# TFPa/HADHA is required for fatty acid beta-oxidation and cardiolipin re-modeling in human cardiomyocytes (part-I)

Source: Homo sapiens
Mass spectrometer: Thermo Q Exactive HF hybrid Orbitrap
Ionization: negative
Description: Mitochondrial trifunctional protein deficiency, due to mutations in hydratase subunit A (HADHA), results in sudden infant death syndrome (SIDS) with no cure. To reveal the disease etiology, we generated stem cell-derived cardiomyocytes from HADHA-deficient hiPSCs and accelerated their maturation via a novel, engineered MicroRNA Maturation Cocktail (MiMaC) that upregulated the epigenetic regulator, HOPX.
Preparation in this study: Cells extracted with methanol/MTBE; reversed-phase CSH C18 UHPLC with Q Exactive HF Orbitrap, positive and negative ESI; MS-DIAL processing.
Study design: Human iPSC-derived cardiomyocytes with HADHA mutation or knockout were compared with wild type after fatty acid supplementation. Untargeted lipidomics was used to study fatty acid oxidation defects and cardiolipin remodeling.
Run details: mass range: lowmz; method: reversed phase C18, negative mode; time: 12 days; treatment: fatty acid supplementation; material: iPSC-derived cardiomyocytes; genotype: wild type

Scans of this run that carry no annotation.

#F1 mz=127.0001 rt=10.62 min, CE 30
75.879 811
81.022 902
83.018 873
83.027 889
84.989 999
112.150 885
114.952 813

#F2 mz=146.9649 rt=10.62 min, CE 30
90.043 999
97.639 838

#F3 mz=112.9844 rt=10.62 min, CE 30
74.650 879
79.699 970
84.298 999
93.704 953

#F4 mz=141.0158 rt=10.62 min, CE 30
74.018 785
74.968 730
75.066 667
95.867 707
97.093 999
118.842 779
120.123 816
120.968 796
128.908 825
128.993 726
129.044 738
132.095 930
136.898 716
138.990 903

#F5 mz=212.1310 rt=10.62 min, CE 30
92.049 297
136.043 191
141.001 305
146.097 482
148.112 999
156.011 199

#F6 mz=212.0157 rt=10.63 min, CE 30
92.049 316
136.043 202
141.000 333
146.097 494
148.112 999
156.011 243
212.015 70

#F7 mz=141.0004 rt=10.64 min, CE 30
79.635 792
89.023 900
90.605 775
93.430 834
94.786 971
118.914 999
119.358 939

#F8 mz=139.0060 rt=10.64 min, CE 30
75.615 36
80.303 33
83.048 33
96.959 999
108.328 33
139.006 369

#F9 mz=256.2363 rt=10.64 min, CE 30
92.103 6
166.032 24
184.043 184
256.236 999

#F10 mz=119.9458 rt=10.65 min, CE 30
77.115 999
81.102 975
113.663 964

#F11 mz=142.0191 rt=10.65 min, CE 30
73.151 761
94.522 911
115.029 999

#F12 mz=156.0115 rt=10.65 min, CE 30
79.980 21
88.003 44
89.012 10
92.049 339
100.911 10
156.012 999

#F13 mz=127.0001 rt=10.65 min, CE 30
70.785 989
84.822 999

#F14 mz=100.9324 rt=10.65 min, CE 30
87.997 8
100.932 999

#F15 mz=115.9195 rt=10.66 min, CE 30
89.013 509
99.925 185
115.920 999

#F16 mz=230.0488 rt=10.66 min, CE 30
72.418 202
93.479 227
95.196 244
118.154 243
131.698 223
140.405 213
184.043 999
220.714 344

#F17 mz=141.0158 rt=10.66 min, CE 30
95.089 999
104.010 911
110.217 911

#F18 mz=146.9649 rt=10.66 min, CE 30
74.224 999
93.422 778
100.054 815
100.468 799
107.023 752

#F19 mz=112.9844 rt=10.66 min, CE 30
70.896 951
77.593 840
90.534 999

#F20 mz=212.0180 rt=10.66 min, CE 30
92.049 309
134.027 58
136.043 225
141.001 332
146.097 463
148.112 999
156.011 193

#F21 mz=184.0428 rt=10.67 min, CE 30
76.969 65
94.979 32
157.052 7
164.016 6
166.032 156
182.028 19
184.043 999

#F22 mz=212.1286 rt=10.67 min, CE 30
92.049 285
136.043 198
141.000 306
146.097 426
148.112 999
156.012 210

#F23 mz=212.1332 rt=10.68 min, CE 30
92.049 299
134.027 54
136.043 216
141.001 296
146.097 468
148.112 999
156.012 175

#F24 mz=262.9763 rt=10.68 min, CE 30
112.984 999
127.000 391
180.777 24
181.609 27
185.164 26

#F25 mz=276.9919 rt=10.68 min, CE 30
112.985 602
127.000 999
127.036 65
141.015 47
177.878 32
192.881 31

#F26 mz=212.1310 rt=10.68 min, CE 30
92.049 318
134.027 60
136.043 257
141.001 298
146.097 460
148.112 999
156.012 227
212.135 69

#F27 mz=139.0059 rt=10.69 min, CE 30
84.962 32
96.959 999
117.051 36
139.006 359

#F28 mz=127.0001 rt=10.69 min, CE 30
99.973 999

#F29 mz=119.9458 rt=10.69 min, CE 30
70.291 999

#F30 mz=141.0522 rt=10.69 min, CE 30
70.033 794
79.083 706
79.111 807
83.083 999
92.001 876
99.938 788
103.948 875
110.006 940
115.920 815
117.851 695
121.849 892
122.977 932
123.011 784
134.903 911

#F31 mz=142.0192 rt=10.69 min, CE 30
115.029 999
127.659 837

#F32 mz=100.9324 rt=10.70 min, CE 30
99.925 607
100.932 999

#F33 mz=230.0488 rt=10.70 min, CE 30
101.745 146
126.669 183
132.645 147
135.647 135
139.720 130
145.750 142
155.453 141
184.043 999
219.460 198
225.627 142

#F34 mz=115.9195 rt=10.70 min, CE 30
87.087 76
89.013 362
90.864 63
99.925 306
115.920 999

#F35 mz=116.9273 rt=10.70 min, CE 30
73.028 10
90.009 17
99.925 229
116.927 999

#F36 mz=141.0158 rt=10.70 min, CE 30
74.380 841
86.147 999
124.200 813
128.204 882

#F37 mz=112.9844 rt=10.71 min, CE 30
74.725 999
80.032 890

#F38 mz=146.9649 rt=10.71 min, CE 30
73.910 896
80.444 999
83.041 962
84.377 956

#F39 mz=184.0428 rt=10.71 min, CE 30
76.969 54
78.985 8
94.979 32
116.034 5
148.022 6
157.051 6
164.017 11
166.032 149
182.027 20
184.043 999

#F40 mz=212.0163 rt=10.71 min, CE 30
92.049 292
134.027 75
136.043 206
141.000 299
146.097 466
148.112 999
156.011 215

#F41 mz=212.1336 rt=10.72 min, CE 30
92.049 317
134.027 54
136.043 230
141.000 336
146.096 461
148.112 999
156.012 223

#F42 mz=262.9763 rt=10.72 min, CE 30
77.086 22
112.984 999
127.000 363
245.013 26

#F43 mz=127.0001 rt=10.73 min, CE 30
115.102 995
123.113 999

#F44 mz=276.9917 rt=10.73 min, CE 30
84.989 29
112.984 643
127.000 999
127.037 48
141.016 56

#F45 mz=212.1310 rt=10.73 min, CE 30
92.049 271
136.043 214
141.000 291
146.097 460
148.112 999
156.011 189

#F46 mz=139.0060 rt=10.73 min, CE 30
72.073 44
96.959 999
111.190 47
118.210 35
139.006 360

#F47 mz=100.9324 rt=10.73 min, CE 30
99.925 703
100.932 999

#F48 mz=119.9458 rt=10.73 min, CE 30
70.652 614
78.121 619
96.451 571
119.946 999

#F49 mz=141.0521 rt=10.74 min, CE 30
75.605 881
101.009 999

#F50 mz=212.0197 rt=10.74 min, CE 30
92.049 293
134.027 56
136.043 225
141.001 266
146.096 449
148.112 999
156.012 219

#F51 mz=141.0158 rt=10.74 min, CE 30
84.205 676
137.338 596
141.019 999

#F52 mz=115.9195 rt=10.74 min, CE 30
89.013 163
99.925 149
115.920 999

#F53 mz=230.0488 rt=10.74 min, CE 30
75.109 189
92.984 163
139.121 203
184.043 999

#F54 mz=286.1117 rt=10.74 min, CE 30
91.958 135
184.043 999
226.091 180
273.971 143

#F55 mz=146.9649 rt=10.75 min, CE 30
77.497 850
93.827 999

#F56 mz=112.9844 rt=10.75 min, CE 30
71.154 873
93.860 999

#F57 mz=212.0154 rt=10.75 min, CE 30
92.049 262
136.043 178
141.000 279
146.097 423
148.112 999
156.012 184
212.012 51

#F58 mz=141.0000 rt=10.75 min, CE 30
70.234 980
72.928 927
74.366 993
83.948 885
121.757 999

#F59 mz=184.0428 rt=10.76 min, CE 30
76.969 50
94.979 35
166.032 113
182.027 23
184.043 999

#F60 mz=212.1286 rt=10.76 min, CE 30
92.049 309
134.027 53
136.043 203
141.000 313
146.097 463
148.112 999
156.011 228

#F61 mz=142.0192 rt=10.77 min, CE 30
71.139 713
115.029 999

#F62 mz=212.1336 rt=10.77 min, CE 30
92.049 298
134.027 57
136.043 196
141.001 326
146.097 425
148.112 999
156.012 210

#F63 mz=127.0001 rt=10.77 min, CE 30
82.385 972
84.842 999
108.719 920

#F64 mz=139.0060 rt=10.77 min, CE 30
82.954 39
94.119 33
96.959 999
139.006 374

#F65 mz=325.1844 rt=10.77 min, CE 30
92.927 45
135.096 8
183.012 16
188.971 11
299.897 8
325.185 999

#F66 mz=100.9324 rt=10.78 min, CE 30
99.925 629
100.932 999
100.953 7

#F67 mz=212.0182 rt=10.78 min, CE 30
92.049 301
136.043 241
141.001 276
146.097 442
148.112 999
156.011 189

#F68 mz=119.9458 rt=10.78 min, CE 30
106.205 999

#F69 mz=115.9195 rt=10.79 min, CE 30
87.007 77
89.013 409
99.925 290
104.983 65
115.920 999

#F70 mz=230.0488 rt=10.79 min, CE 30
184.043 404
184.953 181
203.973 233
216.246 999

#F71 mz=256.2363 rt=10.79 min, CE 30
126.870 6
145.882 6
166.031 34
184.043 201
185.920 7
254.052 6
256.236 999

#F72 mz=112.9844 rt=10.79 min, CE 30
84.989 999
97.421 814

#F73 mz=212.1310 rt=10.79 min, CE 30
92.049 290
136.043 194
141.001 261
146.097 434
148.112 999
156.011 216

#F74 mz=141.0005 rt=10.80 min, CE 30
80.910 692
94.870 772
103.337 999
119.890 721
